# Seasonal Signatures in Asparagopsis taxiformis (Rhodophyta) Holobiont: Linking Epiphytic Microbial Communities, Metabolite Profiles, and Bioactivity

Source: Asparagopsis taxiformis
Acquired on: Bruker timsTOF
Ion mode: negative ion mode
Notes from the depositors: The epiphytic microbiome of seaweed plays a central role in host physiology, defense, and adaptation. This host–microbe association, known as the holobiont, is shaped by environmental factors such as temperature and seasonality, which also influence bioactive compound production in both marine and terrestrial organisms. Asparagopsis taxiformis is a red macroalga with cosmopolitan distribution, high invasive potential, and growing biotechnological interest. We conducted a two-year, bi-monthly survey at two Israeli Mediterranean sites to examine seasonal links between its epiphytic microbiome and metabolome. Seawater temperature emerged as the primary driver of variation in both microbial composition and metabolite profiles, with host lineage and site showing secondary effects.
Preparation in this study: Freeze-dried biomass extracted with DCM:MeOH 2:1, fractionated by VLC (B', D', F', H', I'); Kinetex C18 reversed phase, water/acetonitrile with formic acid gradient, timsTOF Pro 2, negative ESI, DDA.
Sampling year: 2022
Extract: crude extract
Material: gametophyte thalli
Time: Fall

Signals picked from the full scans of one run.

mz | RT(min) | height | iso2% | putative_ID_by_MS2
266.8175 | 0.52 | 1.1e5 | - |
216.8329 | 0.52 | 8.3e4 | - |
146.9491 | 0.52 | 7.0e4 | - |
230.8112 | 0.52 | 6.7e4 | - |
228.8132 | 0.52 | 6.7e4 | - |
220.9859 | 0.52 | 6.5e4 | - |
264.8192 | 0.52 | 5.7e4 | - |
262.8212 | 0.52 | 5.6e4 | - |
214.8349 | 0.52 | 4.3e4 | - |
192.9910 | 0.52 | 3.4e4 | - |
283.0289 | 0.52 | 3.1e4 | 14 |
198.8839 | 0.52 | 2.9e4 | 36 |
311.0395 | 0.52 | 2.6e4 | 49 |
276.7994 | 0.52 | 2.3e4 | - |
118.9542 | 0.52 | 2.2e4 | - |
148.9462 | 0.52 | 2.1e4 | - |
310.8075 | 0.52 | 2.1e4 | - |
222.9831 | 0.52 | 2.1e4 | - |
196.8861 | 0.52 | 2.1e4 | - |
417.0868 | 0.52 | 2.0e4 | 16 |
190.8987 | 0.52 | 2.0e4 | - |
192.8967 | 0.52 | 1.8e4 | - |
184.8639 | 0.52 | 1.7e4 | - |
228.8331 | 0.52 | 1.4e4 | - |
354.9894 | 0.52 | 1.2e4 | - |
356.9871 | 0.52 | 1.2e4 | - |
294.9488 | 0.52 | 1.0e4 | 86 |
340.8958 | 0.52 | 9.9e3 | 45 |
393.0421 | 0.52 | 8.7e3 | - |
242.8336 | 0.52 | 8.7e3 | - |
499.0893 | 0.52 | 8.5e3 | - |
414.9453 | 0.52 | 7.8e3 | - |
226.8352 | 0.52 | 7.2e3 | - |
120.9103 | 0.52 | 6.9e3 | - |
338.8984 | 0.52 | 6.8e3 | - |
453.0526 | 0.52 | 6.3e3 | - |
368.9981 | 0.52 | 6.3e3 | - |
118.9126 | 0.52 | 5.7e3 | - |
395.0384 | 0.52 | 5.1e3 | - |
370.9950 | 0.52 | 4.9e3 | - |
475.0452 | 0.52 | 4.7e3 | - |
417.0083 | 0.52 | 4.2e3 | - |
559.0959 | 0.52 | 4.2e3 | - |
322.9889 | 0.52 | 4.2e3 | - |
344.7811 | 0.52 | 4.2e3 | - |
302.9341 | 0.52 | 3.9e3 | - |
507.0436 | 0.52 | 3.5e3 | - |
304.9322 | 0.52 | 3.4e3 | - |
110.9423 | 0.52 | 3.2e3 | - |
287.1249 | 0.52 | 3.1e3 | - |
176.9811 | 0.55 | 6.4e4 | 49 |
335.0839 | 0.55 | 4.7e4 | 19 |
318.9931 | 0.55 | 2.2e4 | 54 |
222.9286 | 0.55 | 2.0e4 | - |
220.9307 | 0.55 | 1.8e4 | - |
134.9706 | 0.55 | 1.1e4 | - |
364.9407 | 0.55 | 9.7e3 | - |
477.0964 | 0.55 | 8.6e3 | - |
252.9380 | 0.55 | 8.0e3 | - |
278.9799 | 0.55 | 8.0e3 | - |
302.7893 | 0.55 | 7.8e3 | - |
254.9351 | 0.55 | 7.7e3 | - |
362.9423 | 0.55 | 7.1e3 | - |
298.8854 | 0.55 | 6.8e3 | - |
206.9820 | 0.55 | 6.7e3 | - |
304.7868 | 0.55 | 6.1e3 | - |
156.8734 | 0.55 | 5.0e3 | - |
296.8880 | 0.55 | 4.7e3 | - |
136.9676 | 0.55 | 4.6e3 | - |
110.9260 | 0.55 | 4.6e3 | - |
425.0402 | 0.55 | 4.3e3 | - |
300.7915 | 0.55 | 3.6e3 | - |
299.0989 | 0.55 | 3.1e3 | - |
112.9232 | 0.55 | 3.1e3 | - |
201.0256 | 0.59 | 5.4e5 | 14 |
343.0374 | 0.59 | 7.7e4 | 31 |
276.9825 | 0.59 | 1.2e4 | - |
192.9591 | 0.59 | 6.9e3 | - |
485.0494 | 0.59 | 5.9e3 | - |
322.9296 | 0.59 | 5.5e3 | - |
241.0182 | 0.59 | 5.4e3 | - |
487.0470 | 0.59 | 3.1e3 | - |
159.0150 | 0.62 | 4.6e4 | 17 |
301.0267 | 0.62 | 3.4e4 | 30 |
157.0357 | 0.62 | 2.8e4 | 15 |
187.0098 | 0.62 | 2.1e4 | 17 |
359.0148 | 0.62 | 1.8e4 | 17 |
143.0202 | 0.62 | 1.1e4 | - |
317.0046 | 0.62 | 9.1e3 | - |
329.0219 | 0.62 | 7.9e3 | - |
236.9924 | 0.62 | 6.2e3 | - |
259.0164 | 0.62 | 6.2e3 | - |
117.0044 | 0.62 | 5.9e3 | - |
115.0251 | 0.62 | 5.7e3 | - |
284.9953 | 0.62 | 3.8e3 | - |
330.0239 | 0.62 | 3.4e3 | - |
501.0261 | 0.62 | 3.1e3 | - |
217.0032 | 0.65 | 8.5e4 | - |
174.9926 | 0.65 | 1.8e4 | - |
202.9874 | 0.65 | 5.0e3 | - |
287.0110 | 0.65 | 4.5e3 | - |
200.8377 | 0.72 | 4.1e3 | - |
172.9407 | 0.74 | 1.6e4 | - |
213.8509 | 0.74 | 5.2e3 | - |
168.9464 | 0.76 | 1.6e5 | 66 |
215.8487 | 0.76 | 9.1e3 | - |
217.8468 | 0.76 | 4.8e3 | - |
109.9332 | 0.76 | 3.2e3 | - |
263.8352 | 0.78 | 1.8e4 | - |
217.8876 | 0.78 | 3.7e3 | - |
261.8373 | 0.80 | 1.8e4 | - |
214.8936 | 0.82 | 6.5e3 | - |
309.8235 | 0.84 | 3.9e4 | - |
212.8958 | 0.84 | 4.6e3 | - |
334.8151 | 0.86 | 3.4e3 | - |
158.9177 | 1.50 | 6.4e3 | - |
160.9148 | 1.50 | 6.0e3 | - |
141.0170 | 2.49 | 7.0e3 | - |
194.8758 | 3.64 | 1.1e4 | - |
192.8788 | 3.64 | 6.9e3 | - |
196.8730 | 3.68 | 5.1e3 | - |
194.9060 | 3.68 | 4.8e3 | - |
288.8873 | 4.12 | 3.2e3 | - |
238.8258 | 4.14 | 4.7e3 | - |
144.9755 | 4.16 | 4.2e3 | - |
222.9151 | 4.19 | 5.6e3 | - |
240.8233 | 4.19 | 3.3e3 | - |
420.1876 | 4.31 | 3.1e3 | - |
394.8510 | 4.45 | 4.5e3 | - |
328.8798 | 4.54 | 5.0e3 | - |
284.7734 | 4.54 | 4.4e3 | - |
304.9316 | 4.55 | 3.4e3 | - |
282.7756 | 4.59 | 4.5e3 | - |
179.0350 | 4.71 | 4.4e3 | - |
242.1764 | 4.80 | 6.2e3 | - |
430.8279 | 5.00 | 6.1e3 | - |
181.1345 | 5.06 | 1.5e5 | - |
402.8332 | 5.06 | 7.5e3 | - |
302.7888 | 5.08 | 3.7e3 | - |
304.7864 | 5.08 | 3.6e3 | - |
370.7734 | 5.14 | 6.9e3 | - |
368.7758 | 5.16 | 8.7e3 | - |
366.7786 | 5.16 | 3.5e3 | - |
414.7230 | 5.19 | 3.9e5 | 47 |
412.7253 | 5.19 | 3.3e5 | - |
410.7273 | 5.19 | 1.0e5 | - |
418.7184 | 5.19 | 3.0e4 | - |
158.9490 | 5.19 | 2.7e4 | - |
248.7556 | 5.19 | 2.6e4 | - |
160.9460 | 5.19 | 1.0e4 | - |
254.8884 | 5.19 | 1.0e4 | - |
204.8965 | 5.19 | 8.1e3 | - |
202.8984 | 5.19 | 7.8e3 | - |
146.9490 | 5.19 | 5.2e3 | - |
274.7936 | 5.19 | 4.2e3 | - |
240.7514 | 5.19 | 3.3e3 | - |
346.7379 | 5.19 | 3.3e3 | - |
250.7535 | 5.21 | 7.6e4 | - |
252.7515 | 5.21 | 7.2e4 | - |
254.7494 | 5.21 | 2.2e4 | - |
238.7535 | 5.21 | 3.8e3 | - |
458.6728 | 5.30 | 2.5e4 | - |
460.6711 | 5.30 | 1.7e4 | - |
456.6747 | 5.30 | 1.7e4 | - |
394.7243 | 5.30 | 1.3e4 | - |
392.7262 | 5.30 | 7.3e3 | - |
396.7221 | 5.30 | 6.7e3 | - |
454.6769 | 5.30 | 4.1e3 | - |
462.6690 | 5.30 | 4.0e3 | - |
221.0670 | 5.34 | 3.6e3 | - |
448.6438 | 5.36 | 4.5e4 | 76 |
446.6459 | 5.36 | 2.7e4 | - |
239.0776 | 5.36 | 2.2e4 | 9 |
452.6393 | 5.36 | 1.2e4 | - |
444.6478 | 5.36 | 6.0e3 | - |
368.7174 | 5.36 | 3.5e3 | - |
440.1815 | 5.41 | 7.1e3 | - |
261.0596 | 5.41 | 3.8e3 | - |
418.1993 | 5.43 | 1.1e5 | 4 |
504.6610 | 5.43 | 4.6e4 | 99 |
127.0036 | 5.43 | 2.3e4 | - |
502.6629 | 5.43 | 1.5e4 | - |
508.6571 | 5.43 | 1.5e4 | - |
157.1234 | 5.43 | 9.5e3 | - |
480.1734 | 5.43 | 3.4e3 | - |
230.8485 | 5.46 | 5.8e3 | - |
293.1757 | 5.48 | 1.3e5 | 3 | C17H25O4-
236.1053 | 5.48 | 4.1e4 | - |
221.1544 | 5.48 | 2.4e4 | - |
220.1466 | 5.48 | 9.4e3 | - |
315.1577 | 5.48 | 7.9e3 | - |
355.1497 | 5.48 | 4.1e3 | - |
309.1706 | 5.54 | 6.9e3 | - |
277.1810 | 5.56 | 1.7e4 | - |
492.5938 | 5.65 | 2.3e4 | - |
494.5920 | 5.65 | 2.1e4 | - |
490.5962 | 5.65 | 1.1e4 | - |
496.5894 | 5.65 | 8.9e3 | - |
240.8329 | 5.65 | 7.9e3 | - |
238.8351 | 5.65 | 3.6e3 | - |
242.8309 | 5.65 | 3.5e3 | - |
508.6884 | 5.72 | 5.4e3 | - |
506.6909 | 5.72 | 3.3e3 | - |
510.6863 | 5.72 | 3.1e3 | - |
532.5712 | 5.74 | 4.6e3 | - |
530.5734 | 5.74 | 4.6e3 | - |
244.9060 | 5.77 | 3.1e3 | - |
334.8964 | 5.93 | 1.3e4 | - |
194.9060 | 5.93 | 3.2e3 | - |
248.0807 | 5.95 | 3.7e3 | - |
400.8682 | 5.96 | 1.0e4 | - |
497.1673 | 5.96 | 4.1e3 | - |
519.1494 | 5.96 | 3.0e3 | - |
100.9857 | 6.00 | 4.3e3 | - |
228.9320 | 6.02 | 1.4e4 | - |
350.8706 | 6.02 | 3.2e3 | - |
188.9394 | 6.03 | 2.2e4 | - |
206.9501 | 6.03 | 1.1e4 | - |
262.9336 | 6.03 | 3.7e3 | - |
530.5508 | 6.06 | 2.0e4 | - |
368.7179 | 6.06 | 1.3e4 | - |
370.7159 | 6.06 | 6.6e3 | - |
260.9366 | 6.06 | 5.7e3 | - |
532.5485 | 6.06 | 5.5e3 | - |
171.1393 | 6.06 | 4.0e3 | - |
140.9782 | 6.06 | 3.9e3 | - |
364.7222 | 6.06 | 3.7e3 | - |
528.5529 | 6.08 | 3.1e4 | - |
526.5550 | 6.08 | 2.7e4 | - |
524.5568 | 6.08 | 1.3e4 | - |
366.7201 | 6.08 | 1.1e4 | - |
209.1550 | 6.11 | 3.3e3 | - |
412.6678 | 6.13 | 1.6e4 | - |
410.6696 | 6.13 | 1.2e4 | - |
277.1811 | 6.16 | 2.5e5 | 2 |
414.6658 | 6.16 | 1.0e4 | - |
274.7940 | 6.18 | 1.0e4 | - |
276.7916 | 6.18 | 8.2e3 | - |
572.5027 | 6.21 | 6.3e5 | 71 |
570.5049 | 6.21 | 4.9e5 | - |
318.7438 | 6.21 | 2.7e5 | 96 |
568.5068 | 6.21 | 1.9e5 | - |
576.4987 | 6.21 | 1.7e5 | 16 |
316.7459 | 6.21 | 9.2e4 | - |
322.7397 | 6.21 | 8.2e4 | - |
250.7539 | 6.21 | 4.4e4 | - |
252.7518 | 6.21 | 4.2e4 | - |
566.5088 | 6.21 | 3.2e4 | - |
248.7559 | 6.21 | 1.7e4 | - |
240.8332 | 6.21 | 1.6e4 | - |
254.7497 | 6.21 | 1.4e4 | - |
238.8353 | 6.21 | 8.3e3 | - |
242.8311 | 6.21 | 8.1e3 | - |
610.4973 | 6.21 | 6.4e3 | - |
302.7491 | 6.21 | 6.2e3 | - |
658.4831 | 6.21 | 5.9e3 | - |
182.8250 | 6.21 | 5.7e3 | - |
440.6601 | 6.21 | 5.1e3 | - |
304.7470 | 6.21 | 4.9e3 | - |
266.8075 | 6.21 | 4.0e3 | - |
652.5049 | 6.21 | 4.0e3 | - |
180.8272 | 6.21 | 3.8e3 | - |
612.4959 | 6.24 | 7.1e3 | - |
656.4874 | 6.24 | 6.5e3 | - |
654.4931 | 6.24 | 5.3e3 | - |
614.4932 | 6.24 | 5.1e3 | - |
206.1550 | 6.24 | 4.4e3 | - |
222.8175 | 6.24 | 4.0e3 | - |
235.1215 | 6.28 | 2.5e4 | - |
221.1549 | 6.28 | 1.8e4 | - |
292.1918 | 6.28 | 9.4e3 | - |
352.2134 | 6.28 | 4.3e3 | - |
506.8323 | 6.28 | 3.0e3 | - |
522.5508 | 6.33 | 5.9e3 | - |
223.0285 | 6.34 | 9.5e3 | - |
456.6395 | 6.34 | 8.1e3 | - |
454.6419 | 6.34 | 5.8e3 | - |
458.6374 | 6.34 | 5.8e3 | - |
440.8604 | 6.34 | 4.2e3 | - |
239.0597 | 6.34 | 4.1e3 | - |
294.9035 | 6.38 | 1.0e4 | - |
312.9143 | 6.43 | 6.4e3 | - |
162.9601 | 6.45 | 3.9e3 | - |
204.9134 | 6.45 | 3.7e3 | - |
310.8780 | 6.45 | 3.0e3 | - |
122.9677 | 6.46 | 7.9e3 | - |
467.0901 | 6.59 | 3.5e3 | - |
138.9401 | 6.60 | 6.6e3 | - |
140.9378 | 6.60 | 5.5e3 | - |
124.9245 | 6.60 | 4.8e3 | - |
126.9224 | 6.60 | 4.8e3 | - |
465.0918 | 6.60 | 3.8e3 | - |
445.1869 | 6.65 | 8.7e4 | 5 |
297.1533 | 6.65 | 3.1e4 | - |
265.1084 | 6.65 | 2.3e4 | - |
771.3387 | 6.65 | 2.0e4 | 14 |
145.0507 | 6.65 | 1.3e4 | - |
425.1582 | 6.65 | 1.0e4 | - |
259.1917 | 6.65 | 6.8e3 | - |
371.0726 | 6.65 | 6.2e3 | - |
115.0403 | 6.65 | 5.8e3 | - |
385.1657 | 6.65 | 5.7e3 | - |
421.1423 | 6.65 | 4.9e3 | - |
431.1713 | 6.65 | 4.4e3 | - |
265.1482 | 6.68 | 1.0e5 | - |
291.2003 | 6.75 | 9.4e3 | - |
400.8684 | 6.75 | 6.7e3 | - |
263.1333 | 6.75 | 4.0e3 | - |
440.8607 | 6.77 | 3.4e3 | - |
269.1332 | 6.81 | 1.8e4 | - |
395.2444 | 6.83 | 6.9e3 | - |
594.9642 | 6.87 | 4.6e3 | - |
365.1750 | 6.87 | 3.9e3 | - |
311.1689 | 6.90 | 8.1e4 | 5 | C17H27O3S-
270.1410 | 6.90 | 7.7e4 | - |
563.2695 | 6.90 | 1.2e4 | - |
541.2877 | 6.90 | 1.0e4 | - |
271.1404 | 6.90 | 9.8e3 | - |
351.1612 | 6.90 | 6.0e3 | - |
457.1254 | 6.90 | 4.5e3 | - |
603.2625 | 6.90 | 3.8e3 | - |
435.1437 | 6.90 | 3.2e3 | - |
309.1744 | 6.96 | 3.4e4 | - |
296.8949 | 6.96 | 4.0e3 | - |
305.2157 | 7.00 | 5.8e3 | - |
555.2849 | 7.03 | 5.4e4 | 9 |
199.1705 | 7.03 | 1.3e4 | - |
577.2675 | 7.03 | 8.5e3 | - |
346.8870 | 7.03 | 5.9e3 | - |
599.2483 | 7.03 | 5.3e3 | - |
274.1818 | 7.03 | 4.2e3 | - |
639.2415 | 7.03 | 3.8e3 | - |
483.2733 | 7.07 | 8.1e3 | - |
344.8900 | 7.07 | 4.2e3 | - |
277.1487 | 7.09 | 5.9e4 | - |
353.2007 | 7.09 | 2.0e4 | - |
278.1485 | 7.09 | 8.0e3 | - |
617.2775 | 7.09 | 3.1e3 | - |
470.7253 | 7.11 | 3.6e3 | - |
325.1846 | 7.15 | 7.9e4 | 5 |
471.1411 | 7.15 | 5.1e3 | - |
449.1591 | 7.15 | 3.8e3 | - |
397.2264 | 7.17 | 1.1e4 | - |
284.1564 | 7.19 | 1.3e4 | - |
293.1792 | 7.21 | 3.4e4 | - |
605.3545 | 7.21 | 3.1e3 | - |
421.2265 | 7.23 | 5.1e4 | 7 |
441.2531 | 7.23 | 4.8e3 | - |
295.2280 | 7.25 | 3.8e3 | - |
287.2230 | 7.29 | 1.5e4 | - |
353.2155 | 7.29 | 3.1e3 | - |
485.2824 | 7.37 | 6.4e5 | 6 |
569.2648 | 7.37 | 1.7e4 | - |
547.2831 | 7.37 | 1.2e4 | - |
609.2573 | 7.37 | 7.7e3 | - |
631.2389 | 7.37 | 7.6e3 | - |
525.2745 | 7.37 | 5.6e3 | - |
607.2775 | 7.37 | 4.0e3 | - |
567.2854 | 7.37 | 3.2e3 | - |
653.3749 | 7.39 | 1.1e4 | - |
675.3561 | 7.39 | 4.6e3 | - |
339.1999 | 7.41 | 3.5e4 | 6 |
713.3965 | 7.41 | 7.2e3 | - |
225.1858 | 7.41 | 5.3e3 | - |
379.1923 | 7.41 | 3.4e3 | - |
653.3006 | 7.47 | 5.4e3 | - |
337.2055 | 7.48 | 1.5e4 | - |
699.3633 | 7.48 | 1.0e4 | - |
213.1862 | 7.50 | 7.4e3 | - |
517.3858 | 7.52 | 4.4e3 | - |
515.4065 | 7.54 | 2.4e4 | - |
396.3118 | 7.54 | 3.6e3 | - |
418.2937 | 7.54 | 3.6e3 | - |
381.2315 | 7.61 | 9.1e3 | - |
473.2826 | 7.63 | 1.2e4 | - |
417.2106 | 7.65 | 5.0e3 | - |
297.2438 | 7.65 | 3.6e3 | - |
425.2582 | 7.70 | 5.3e3 | - |
321.2109 | 7.74 | 4.2e3 | - |
299.2022 | 7.76 | 1.0e4 | - |
299.2597 | 7.83 | 4.2e3 | - |
239.2019 | 7.86 | 8.6e3 | - |
233.1548 | 7.88 | 1.2e4 | - |
481.3077 | 7.88 | 4.1e3 | - |
255.2332 | 7.92 | 3.8e4 | - |
227.2019 | 7.98 | 3.1e5 | 1 |
301.2177 | 7.98 | 1.3e4 | - |
447.2751 | 8.00 | 7.2e3 | - |
491.3227 | 8.02 | 2.3e4 | - |
551.3440 | 8.02 | 1.6e4 | - |
513.3047 | 8.02 | 6.6e3 | - |
527.2996 | 8.02 | 6.1e3 | - |
277.2179 | 8.08 | 4.1e3 | - |
250.1454 | 8.11 | 6.2e3 | - |
367.2153 | 8.11 | 3.1e3 | - |
449.2223 | 8.15 | 3.6e4 | - |
461.3307 | 8.17 | 4.6e3 | - |
301.1664 | 8.19 | 4.4e3 | - |
666.0598 | 8.20 | 5.2e3 | - |
205.1599 | 8.28 | 2.0e5 | 1 |
